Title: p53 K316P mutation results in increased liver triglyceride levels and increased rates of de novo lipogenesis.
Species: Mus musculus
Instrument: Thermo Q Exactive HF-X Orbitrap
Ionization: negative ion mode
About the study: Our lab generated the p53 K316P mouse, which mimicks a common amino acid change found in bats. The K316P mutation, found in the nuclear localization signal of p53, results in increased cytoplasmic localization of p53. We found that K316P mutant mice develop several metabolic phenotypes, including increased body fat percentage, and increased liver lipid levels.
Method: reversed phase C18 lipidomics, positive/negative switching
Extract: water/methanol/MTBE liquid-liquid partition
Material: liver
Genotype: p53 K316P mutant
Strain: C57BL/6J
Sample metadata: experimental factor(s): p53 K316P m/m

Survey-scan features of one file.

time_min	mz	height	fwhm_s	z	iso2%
0.59	1185.8339	1.5e5	10	-	-
0.59	864.5266	1.1e5	32	-	-
0.60	1799.1101	7.9e4	11	-	-
0.62	862.5250	7.7e4	23	-	-
0.62	250.9364	6.7e4	6	-	-
0.64	1136.7573	6.2e4	17	-	-
0.66	863.5424	2.4e5	6	-	-
0.67	242.9863	9.2e4	25	-	-
0.69	286.9934	5.7e4	6	-	-
0.71	1566.9653	9.0e4	17	-	-
0.71	368.9787	6.7e4	13	-	-
0.76	1185.8342	1.1e5	22	-	-
0.76	440.9995	7.5e4	17	-	-
0.76	464.9981	7.0e4	14	-	-
0.76	254.9864	6.6e4	22	-	-
0.77	442.0190	1.1e5	29	-	-
0.77	770.0777	9.9e4	60	-	-
0.77	332.9981	7.9e4	32	-	-
0.77	1075.0737	7.1e4	11	-	-
0.79	863.5136	2.4e5	8	-	-
0.79	863.5953	1.1e5	9	-	-
0.79	218.9886	4.7e4	11	-	-
0.81	229.0719	7.9e4	8	-	-
0.81	381.2321	7.6e4	40	-	-
0.81	306.9995	6.6e4	7	-	-
0.81	391.0008	6.1e4	8	-	-
0.83	485.2791	6.8e4	21	-	-
0.83	415.0014	6.0e4	12	-	-
0.86	709.1069	6.9e4	11	-	-
0.88	266.9866	7.5e4	34	-	-
0.91	228.9459	6.3e4	22	-	-
0.93	304.9842	6.4e4	6	-	-
0.94	863.6122	1.1e5	15	-	-
0.94	257.0045	6.3e4	37	-	-
0.96	435.0232	1.1e5	6	-	-
0.96	340.2035	1.0e5	10	-	-
0.96	1199.8195	7.4e4	21	-	-
0.96	341.0039	6.2e4	8	-	-
0.98	1075.0738	1.1e5	9	-	-
0.98	843.0645	9.9e4	34	-	-
0.98	297.2438	6.3e4	16	-	-
1.00	1217.8345	8.5e4	15	-	-
1.00	459.0266	6.9e4	14	-	-
1.00	264.9906	6.2e4	17	-	-
1.00	306.9999	5.9e4	9	-	-
1.02	391.0008	6.9e4	8	-	-
1.02	525.0174	5.9e4	8	-	-
1.02	356.9976	5.3e4	8	-	-
1.03	268.9855	6.9e4	20	-	-
1.03	1366.9769	5.8e4	8	-	-
1.03	358.9943	5.3e4	6	-	-
1.08	863.5280	2.7e5	16	-	-
1.08	302.0307	9.8e4	45	-	-
1.10	606.0751	8.7e5	5	-	-
1.10	218.7301	2.2e5	15	-	-
1.10	1228.8319	8.3e4	7	-	-
1.12	517.2850	2.9e5	6	-	-
1.12	540.0548	2.5e5	12	-	-
1.12	416.1429	2.3e5	7	-	-
1.12	440.9992	7.9e4	13	-	-
1.15	357.0560	7.1e5	4	-	-
1.15	499.2933	5.5e5	10	-	-
1.15	496.2748	3.6e5	7	-	-
1.15	514.4982	1.7e5	6	-	-
1.15	864.5303	9.3e4	14	-	-
1.17	582.2734	6.1e5	6	-	-
1.17	286.9781	1.3e5	7	-	-
1.17	381.2319	8.7e4	19	-	-
1.20	1799.1187	4.0e5	8	1	-
1.20	347.0601	3.5e5	10	-	-
1.20	200.1290	1.1e5	8	-	-
1.20	225.0615	9.4e4	7	-	-
1.22	401.0643	2.7e5	14	-	-
1.22	601.3256	1.3e5	8	-	-
1.24	269.0882	4.5e5	12	-	-
1.24	329.0430	2.9e5	15	-	-
1.24	242.1763	1.8e5	9	-	-
1.24	558.0654	1.6e5	27	-	-
1.24	214.1447	1.6e5	10	-	-
1.24	484.3286	8.0e4	14	-	-
1.24	328.0469	8.0e4	8	-	-
1.24	228.1605	7.9e4	12	-	-
1.24	473.0050	5.6e4	7	-	-
1.26	366.1095	3.4e5	15	-	-
1.26	305.2240	1.3e5	8	-	-
1.26	533.3129	1.2e5	12	-	-
1.26	307.0846	1.2e5	11	-	-
1.26	415.2344	1.0e5	10	-	-
1.26	379.0013	6.2e4	13	-	-
1.29	615.3081	4.9e5	13	1	-
1.29	277.0739	4.8e5	13	-	-
1.29	276.0776	1.2e5	12	-	-
1.29	306.0770	1.1e5	14	-	-
1.29	372.2398	7.5e4	9	-	-
1.29	545.3819	7.0e4	17	-	-
1.29	415.0020	4.9e4	8	-	-
1.31	499.3096	2.0e5	11	1	-
1.31	501.3230	2.0e5	13	-	-
1.31	310.2390	1.0e5	12	-	-
1.31	201.0378	6.4e4	9	-	-
